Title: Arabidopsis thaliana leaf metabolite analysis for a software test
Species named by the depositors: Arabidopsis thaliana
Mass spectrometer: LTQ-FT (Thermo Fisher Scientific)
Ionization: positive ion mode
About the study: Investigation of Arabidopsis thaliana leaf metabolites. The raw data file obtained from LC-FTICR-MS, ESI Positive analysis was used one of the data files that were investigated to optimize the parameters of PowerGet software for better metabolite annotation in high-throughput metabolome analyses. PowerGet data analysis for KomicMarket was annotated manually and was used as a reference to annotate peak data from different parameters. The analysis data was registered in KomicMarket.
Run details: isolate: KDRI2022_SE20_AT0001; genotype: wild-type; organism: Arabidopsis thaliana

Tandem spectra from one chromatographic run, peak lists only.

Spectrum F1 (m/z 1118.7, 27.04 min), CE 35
strong (>30%): 679.4 776.2 783.8 906.9 946.5 956.5 1010.6 1016.2 1056.4 1058.2 1094.4 1100.3
medium (5-30%): 898.4 1089.5

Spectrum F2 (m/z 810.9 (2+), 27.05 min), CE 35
strong (>30%): 680.0 736.5
medium (5-30%): 666.0 722.3 723.1 737.4 787.8 788.4 793.1 1065.4 1164.5 1165.5 1221.6 1222.6

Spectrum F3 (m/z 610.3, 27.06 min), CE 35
strong (>30%): 397.2 448.2
medium (5-30%): 195.1 236.1 365.1 366.1 368.1 398.2 436.1 449.2 577.2 578.2
weak (<5%): 369.1 437.2

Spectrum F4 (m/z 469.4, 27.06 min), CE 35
strong (>30%): 335.0 425.0 437.0 451.3
medium (5-30%): 265.1 292.5 306.9 317.2 335.8 402.5 423.1 425.9 433.0 452.2

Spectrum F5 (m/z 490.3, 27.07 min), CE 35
strong (>30%): 349.1
medium (5-30%): 472.1
weak (<5%): 275.2 293.2

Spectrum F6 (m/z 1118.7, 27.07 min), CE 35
strong (>30%): 956.3 989.2 1026.9 1039.5 1078.2 1100.1
medium (5-30%): 745.8 775.7 776.6 794.3 825.5 839.4 1042.4 1082.6

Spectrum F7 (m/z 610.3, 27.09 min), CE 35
strong (>30%): 397.2 448.2
medium (5-30%): 195.1 236.2 365.2 368.1 398.3 436.1 449.2 577.2 578.2
weak (<5%): 366.2 437.2 592.2

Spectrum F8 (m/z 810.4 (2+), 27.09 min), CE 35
strong (>30%): 679.9 736.6
medium (5-30%): 666.0 722.6 727.8 788.0 793.1 1065.4 1164.5 1165.5 1221.5
weak (<5%): 680.9 801.6 994.4

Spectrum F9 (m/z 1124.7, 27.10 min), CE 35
strong (>30%): 1065.7 1066.6
medium (5-30%): 995.6 1105.6 1106.6
weak (<5%): 994.7 1038.6 1096.6

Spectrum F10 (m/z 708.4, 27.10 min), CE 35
strong (>30%): 595.3 622.3 661.7 663.4 664.3 677.2 690.3 693.2
medium (5-30%): 541.9 553.9 623.6 665.1 672.0 694.5

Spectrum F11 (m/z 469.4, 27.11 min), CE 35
strong (>30%): 335.0 336.0 425.2 437.1 451.0
medium (5-30%): 350.2 351.3 408.9 414.5 419.0 440.0 442.1 452.1 460.3

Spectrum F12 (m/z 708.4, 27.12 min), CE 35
strong (>30%): 561.3 664.3 690.8 693.1 694.2
medium (5-30%): 509.2 534.3 546.3 582.0 621.1 633.8 665.3 676.5 679.3

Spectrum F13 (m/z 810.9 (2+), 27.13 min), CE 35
strong (>30%): 680.0 736.5
medium (5-30%): 666.0 722.6 727.6 737.4 787.8 788.5 793.1 1065.4 1164.5 1165.5 1221.6
weak (<5%): 1222.5

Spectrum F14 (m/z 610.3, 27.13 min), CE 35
strong (>30%): 397.2 448.2
medium (5-30%): 195.1 236.3 365.1 366.2 368.1 398.3 436.1 449.2 577.2 578.3
weak (<5%): 592.2

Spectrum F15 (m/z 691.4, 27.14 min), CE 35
strong (>30%): 647.3 659.2 672.8 673.4
medium (5-30%): 417.6 479.5 529.1 561.2 579.4 604.9 615.3 646.3 655.2 674.5

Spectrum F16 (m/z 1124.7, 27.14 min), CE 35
strong (>30%): 1065.6 1066.6
medium (5-30%): 995.6 1105.6 1106.6
weak (<5%): 994.5 1038.6

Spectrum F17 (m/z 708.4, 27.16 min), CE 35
strong (>30%): 321.1 664.2 665.2 672.1 678.3 680.3 690.1 690.9 693.3 694.4
medium (5-30%): 537.9 596.4 663.2 677.2

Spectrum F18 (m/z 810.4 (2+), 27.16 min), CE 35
strong (>30%): 680.0 736.7
medium (5-30%): 666.0 722.4 723.1 727.7 788.0 793.6 994.4 1065.4 1164.5 1165.5 1221.6
weak (<5%): 801.6

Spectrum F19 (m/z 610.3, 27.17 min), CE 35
strong (>30%): 397.2 448.2
medium (5-30%): 195.2 236.2 365.2 366.2 368.1 398.2 436.1 449.2 577.2 578.2
weak (<5%): 437.3 592.2

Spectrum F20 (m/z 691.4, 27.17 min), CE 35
strong (>30%): 647.2 655.3 659.1 673.0
medium (5-30%): 367.3 482.2 511.3 521.4 568.0 599.4 603.3 609.6 618.5 674.1

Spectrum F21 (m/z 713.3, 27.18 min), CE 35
strong (>30%): 551.2
medium (5-30%): 552.3

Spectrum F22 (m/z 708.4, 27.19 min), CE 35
strong (>30%): 312.7 664.3 665.3 669.9 672.1 677.3 680.2 690.4 693.3 694.3
medium (5-30%): 592.2 634.2 676.1 688.3

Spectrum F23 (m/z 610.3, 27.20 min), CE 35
strong (>30%): 397.2 398.2 448.2 449.2
medium (5-30%): 195.2 236.1 365.2 366.2 368.2 436.1 577.2 578.2
weak (<5%): 437.2

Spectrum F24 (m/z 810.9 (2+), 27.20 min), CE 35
strong (>30%): 680.1 736.3 737.1
medium (5-30%): 666.0 722.6 728.0 788.1 793.2 801.7 1065.4 1164.4 1165.5 1221.5 1222.5

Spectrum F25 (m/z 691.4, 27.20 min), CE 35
strong (>30%): 568.2 603.3 647.1 659.0 673.2
medium (5-30%): 485.2 493.0 521.0 554.5 587.3 606.0 615.3 645.0 654.9

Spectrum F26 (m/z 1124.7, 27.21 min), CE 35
strong (>30%): 1065.8 1066.6
medium (5-30%): 995.6 1105.7 1106.7
weak (<5%): 1038.6 1096.6

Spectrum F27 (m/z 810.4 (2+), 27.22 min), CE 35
strong (>30%): 680.0 736.5
medium (5-30%): 665.9 722.3 723.1 727.8 737.5 788.0 793.3 1065.4 1066.5 1164.5 1165.6 1221.5

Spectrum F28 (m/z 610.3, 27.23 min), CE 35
strong (>30%): 397.2 448.2
medium (5-30%): 195.1 236.2 365.2 368.1 398.3 436.2 449.2 577.2 578.3
weak (<5%): 366.2 434.1 592.3

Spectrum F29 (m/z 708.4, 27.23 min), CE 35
strong (>30%): 634.4 663.4 664.3 665.3 676.0 679.3 690.3 693.3 694.2 697.7
medium (5-30%): 646.3 666.9 677.0 691.2

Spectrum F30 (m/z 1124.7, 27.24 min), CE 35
strong (>30%): 1065.6 1066.6
medium (5-30%): 995.7 1105.7 1106.6
weak (<5%): 994.6 1038.6 1096.7

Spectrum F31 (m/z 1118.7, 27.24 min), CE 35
strong (>30%): 553.0 693.3 758.4 776.5 794.2 844.2 956.4 1086.6 1100.1
medium (5-30%): 730.4 809.5 830.0 954.4 955.4

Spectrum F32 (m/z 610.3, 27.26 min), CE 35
strong (>30%): 397.2 448.2
medium (5-30%): 195.1 236.2 365.2 368.2 398.2 436.1 449.2 577.2 578.2
weak (<5%): 366.2 437.1 592.3

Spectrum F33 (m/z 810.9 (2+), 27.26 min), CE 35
strong (>30%): 680.0 736.6
medium (5-30%): 666.0 722.4 737.4 788.1 793.5 1065.4 1164.5 1165.5 1221.6
weak (<5%): 723.2 994.5 1066.5

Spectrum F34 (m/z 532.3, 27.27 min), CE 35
strong (>30%): 184.2 514.3

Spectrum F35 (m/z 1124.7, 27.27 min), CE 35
strong (>30%): 1065.6 1066.6
medium (5-30%): 995.6 1105.5 1106.5
weak (<5%): 994.5 1038.7 1096.7

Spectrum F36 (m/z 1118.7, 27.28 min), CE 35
strong (>30%): 794.6 857.6 956.3 1058.5 1086.5 1100.3
medium (5-30%): 473.5 668.2 728.6 809.0 813.4 938.3 939.1 1101.3

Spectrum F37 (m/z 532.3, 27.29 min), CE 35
strong (>30%): 184.1 514.3

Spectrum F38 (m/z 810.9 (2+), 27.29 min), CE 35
strong (>30%): 679.8 736.5
medium (5-30%): 665.8 666.4 680.4 722.6 737.4 787.8 788.6 793.5 1065.4 1164.5 1165.5 1221.6

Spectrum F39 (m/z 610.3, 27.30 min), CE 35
strong (>30%): 397.2 448.2
medium (5-30%): 195.1 236.2 365.2 368.2 398.3 436.1 449.2 577.2 578.2
weak (<5%): 366.2 437.1

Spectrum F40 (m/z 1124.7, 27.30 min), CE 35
strong (>30%): 1065.6 1066.6
medium (5-30%): 995.6 1105.6 1106.6
weak (<5%): 994.6 1038.7 1096.7

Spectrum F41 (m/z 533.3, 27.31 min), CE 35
strong (>30%): 184.1 515.2
medium (5-30%): 185.2

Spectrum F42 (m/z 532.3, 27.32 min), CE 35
strong (>30%): 184.2 514.3

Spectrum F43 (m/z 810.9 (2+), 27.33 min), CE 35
strong (>30%): 680.0 736.3 736.9 788.1 1164.5
medium (5-30%): 666.1 680.9 722.6 727.6 793.5 1065.5 1165.6 1221.5 1222.6

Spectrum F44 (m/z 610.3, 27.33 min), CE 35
strong (>30%): 397.2 448.2
medium (5-30%): 195.1 236.1 365.2 368.2 398.2 436.1 449.2 577.2 578.2
weak (<5%): 366.3 434.2 592.2

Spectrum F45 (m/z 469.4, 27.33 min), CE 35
strong (>30%): 289.1 334.8 335.9 372.6 423.3 425.2 433.3 451.2
medium (5-30%): 230.9 337.9 340.0 407.5 417.4 452.7

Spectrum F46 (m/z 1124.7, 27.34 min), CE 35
strong (>30%): 1065.6 1066.6
medium (5-30%): 995.6 1105.8 1106.6
weak (<5%): 994.5 1038.6

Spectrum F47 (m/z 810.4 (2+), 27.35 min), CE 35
strong (>30%): 680.0 736.3 736.9 788.0
medium (5-30%): 666.0 680.9 722.6 727.9 793.1 1065.4 1164.5 1165.6 1221.6 1222.7

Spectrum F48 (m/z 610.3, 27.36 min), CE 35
strong (>30%): 397.2 448.1
medium (5-30%): 195.1 236.1 365.2 368.1 398.2 436.1 449.2 577.2 578.2
weak (<5%): 366.2 437.2 592.2

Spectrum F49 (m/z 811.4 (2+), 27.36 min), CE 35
strong (>30%): 680.4 736.6 737.4
medium (5-30%): 665.8 666.5 679.8 681.2 722.7 788.2 788.9 793.6 1164.5 1165.5 1166.5

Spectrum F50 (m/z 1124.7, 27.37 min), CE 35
strong (>30%): 1065.6 1066.6
medium (5-30%): 995.6 1105.6 1106.6
weak (<5%): 994.6 1038.6 1096.6

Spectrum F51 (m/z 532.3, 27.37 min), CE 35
strong (>30%): 184.1 514.3
medium (5-30%): 391.3 489.2

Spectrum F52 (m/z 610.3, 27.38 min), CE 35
strong (>30%): 397.2 448.2
medium (5-30%): 195.1 236.2 365.2 368.2 398.2 436.2 449.2 577.2 578.2
weak (<5%): 366.2 592.2

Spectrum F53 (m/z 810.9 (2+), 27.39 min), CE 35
strong (>30%): 679.8 680.4 736.3 736.9
medium (5-30%): 665.8 666.5 722.3 723.0 787.8 788.5 1065.5 1164.5 1165.5 1221.5

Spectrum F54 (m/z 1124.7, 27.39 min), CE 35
strong (>30%): 1065.6 1066.6
medium (5-30%): 995.6 1105.6 1106.6
weak (<5%): 994.5 1038.6 1096.7

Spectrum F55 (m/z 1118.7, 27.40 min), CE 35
strong (>30%): 682.3 705.3 751.8 793.9 902.8 920.5 938.3 956.4 989.3 994.1 1002.2 1064.8 1084.0 1100.3

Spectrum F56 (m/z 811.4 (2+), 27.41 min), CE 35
strong (>30%): 680.1 736.6
medium (5-30%): 666.1 680.9 722.7 728.0 737.4 787.8 788.5 793.1 793.9 1065.6 1164.5 1165.5

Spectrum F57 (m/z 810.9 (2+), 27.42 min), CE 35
strong (>30%): 680.0 736.5
medium (5-30%): 666.0 680.9 722.6 727.6 737.4 788.0 793.2 801.8 1065.4 1164.4 1165.5 1221.5

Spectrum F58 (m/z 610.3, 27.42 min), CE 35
strong (>30%): 397.2 448.2
medium (5-30%): 195.1 236.2 365.2 368.2 398.2 436.1 449.2 577.2 578.3
weak (<5%): 366.2 437.1 592.2

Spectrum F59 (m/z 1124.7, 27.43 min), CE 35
strong (>30%): 1065.7 1066.6
medium (5-30%): 995.5 1105.7 1106.6
weak (<5%): 994.5 1038.6 1096.7

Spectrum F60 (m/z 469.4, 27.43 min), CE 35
strong (>30%): 317.5 335.0 336.0 423.2 425.2 432.8 451.2 454.1 455.2
medium (5-30%): 230.2 307.0 410.9 427.4 452.2

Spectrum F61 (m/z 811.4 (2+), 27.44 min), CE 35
strong (>30%): 680.5 736.6
medium (5-30%): 665.7 666.5 679.8 722.7 737.4 788.2 793.6 801.8 1065.3 1066.5 1164.5 1165.5

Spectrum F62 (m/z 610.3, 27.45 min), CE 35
strong (>30%): 397.2 448.1
medium (5-30%): 195.2 236.1 365.1 368.1 398.2 436.1 449.2 577.2 578.3 592.2
weak (<5%): 366.3 437.1

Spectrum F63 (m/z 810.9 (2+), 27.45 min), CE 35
strong (>30%): 680.0 736.4 737.0
medium (5-30%): 666.0 722.6 727.7 788.1 793.2 994.4 1065.4 1164.5 1165.5 1221.5 1222.6

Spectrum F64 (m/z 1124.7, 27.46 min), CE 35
strong (>30%): 1065.6 1066.6
medium (5-30%): 994.6 995.6 1105.6 1106.6
weak (<5%): 1038.6 1096.7

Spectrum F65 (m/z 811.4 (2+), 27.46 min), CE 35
strong (>30%): 680.1 736.6
medium (5-30%): 666.1 680.9 722.6 737.5 787.7 788.3 793.3 794.0 1065.4 1164.5 1165.5 1222.6

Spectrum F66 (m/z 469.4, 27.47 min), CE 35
strong (>30%): 335.1 336.0 423.0 433.0 451.1
medium (5-30%): 214.0 316.6 361.0 382.8 441.2 446.6 452.2 454.2 455.2

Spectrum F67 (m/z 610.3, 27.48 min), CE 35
strong (>30%): 397.2 448.2
medium (5-30%): 195.2 236.2 365.2 368.1 398.2 436.2 449.2 577.2 578.3
weak (<5%): 366.2 437.2 592.2

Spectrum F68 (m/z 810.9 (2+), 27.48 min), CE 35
strong (>30%): 680.0 736.5
medium (5-30%): 666.0 722.5 727.6 737.4 787.7 788.4 793.0 1065.4 1164.5 1165.5 1221.4
weak (<5%): 1222.5

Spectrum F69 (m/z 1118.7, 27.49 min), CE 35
strong (>30%): 794.4 956.5
medium (5-30%): 399.2 678.2 685.3 702.6 775.2 809.5 836.2 1046.5 1056.5 1064.4 1096.1 1100.6

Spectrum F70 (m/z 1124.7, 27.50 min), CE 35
strong (>30%): 1065.5 1066.6
medium (5-30%): 995.5 1105.7 1106.6
weak (<5%): 994.5 1038.6 1096.6

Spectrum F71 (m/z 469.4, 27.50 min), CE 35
strong (>30%): 334.9 336.0 423.1
medium (5-30%): 231.0 317.9 403.6 425.2 432.9 433.6 451.0 451.9 455.3 458.4 469.4

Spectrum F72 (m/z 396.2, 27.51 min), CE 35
strong (>30%): 230.9 342.9 360.8
medium (5-30%): 127.1 248.4 249.1 342.2 359.7

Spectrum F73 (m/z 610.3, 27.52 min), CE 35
strong (>30%): 397.2 448.2
medium (5-30%): 195.1 236.2 365.2 368.1 398.2 436.2 449.2 577.2 578.3
weak (<5%): 366.3 369.2 592.2

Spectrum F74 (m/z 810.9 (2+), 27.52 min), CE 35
strong (>30%): 679.8 680.4 736.3 737.0 1164.5
medium (5-30%): 665.8 666.5 722.4 787.8 788.5 793.5 1065.4 1165.5 1221.6

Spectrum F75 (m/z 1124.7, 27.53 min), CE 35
strong (>30%): 1065.6 1066.6
medium (5-30%): 995.7 1105.6 1106.6
weak (<5%): 994.5 1038.7 1096.7

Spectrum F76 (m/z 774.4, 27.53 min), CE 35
strong (>30%): 623.2
medium (5-30%): 605.4 610.3 756.2
weak (<5%): 576.3 591.3 621.6 670.9 730.4

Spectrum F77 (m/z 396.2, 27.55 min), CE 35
strong (>30%): 231.0 342.9 360.9
medium (5-30%): 127.2 248.2 248.9 360.1
weak (<5%): 145.1

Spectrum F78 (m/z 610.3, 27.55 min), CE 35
strong (>30%): 397.2 448.2
medium (5-30%): 195.1 236.2 365.2 368.1 398.2 436.0 449.2 577.2 578.2
weak (<5%): 366.2 592.3

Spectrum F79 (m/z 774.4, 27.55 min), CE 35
strong (>30%): 623.2
medium (5-30%): 605.3 612.5 756.3
weak (<5%): 610.5 627.2 644.1 692.3 724.3 730.1 742.2

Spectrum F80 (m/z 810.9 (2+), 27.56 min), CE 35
strong (>30%): 680.0 736.5
medium (5-30%): 666.0 722.5 727.6 737.4 788.0 792.9 1065.5 1066.5 1164.5 1165.5 1221.4 1222.6

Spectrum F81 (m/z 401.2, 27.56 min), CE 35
strong (>30%): 357.1
medium (5-30%): 315.2

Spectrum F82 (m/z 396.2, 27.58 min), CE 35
strong (>30%): 231.0 343.2 360.7
medium (5-30%): 127.2 248.4 249.1 342.5 359.4
weak (<5%): 266.1

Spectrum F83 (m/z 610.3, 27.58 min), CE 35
strong (>30%): 397.3 448.2 449.2
medium (5-30%): 195.1 236.2 365.2 368.2 398.2 436.2 577.2 578.4
weak (<5%): 224.1 366.2 592.3

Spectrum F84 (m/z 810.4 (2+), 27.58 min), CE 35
strong (>30%): 679.8 736.5
medium (5-30%): 666.1 680.4 722.5 727.6 737.4 787.9 788.6 793.1 1065.5 1164.5 1165.5 1221.4

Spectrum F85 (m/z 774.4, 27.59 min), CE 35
strong (>30%): 623.2
medium (5-30%): 605.1 610.4 756.0
weak (<5%): 591.3 700.2 730.2 738.3

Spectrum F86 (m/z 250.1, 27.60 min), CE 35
strong (>30%): 173.0 232.1
medium (5-30%): 115.0 117.0 136.3 169.3 174.1 175.1 195.2 204.3 209.1 219.5 222.1 226.8

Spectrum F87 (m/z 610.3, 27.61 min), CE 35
strong (>30%): 397.2 448.2
medium (5-30%): 195.2 236.1 365.1 368.1 398.2 436.2 449.2 577.2 578.2
weak (<5%): 366.1 591.2 592.2

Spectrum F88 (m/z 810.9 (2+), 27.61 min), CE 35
strong (>30%): 679.8 680.4 736.3 737.0 788.1
medium (5-30%): 665.8 722.5 727.6 793.6 1065.4 1164.6 1165.6 1221.6 1222.5

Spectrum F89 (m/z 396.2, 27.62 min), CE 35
strong (>30%): 230.9 342.9 360.1 360.9
medium (5-30%): 127.2 238.8 248.1 249.1 342.2 378.2
weak (<5%): 145.2 364.3 377.5

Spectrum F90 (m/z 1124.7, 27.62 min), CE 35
strong (>30%): 1065.8 1066.6
medium (5-30%): 995.6 1105.7 1106.6
weak (<5%): 1038.6 1096.6

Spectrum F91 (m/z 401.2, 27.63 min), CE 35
strong (>30%): 357.2
medium (5-30%): 315.3
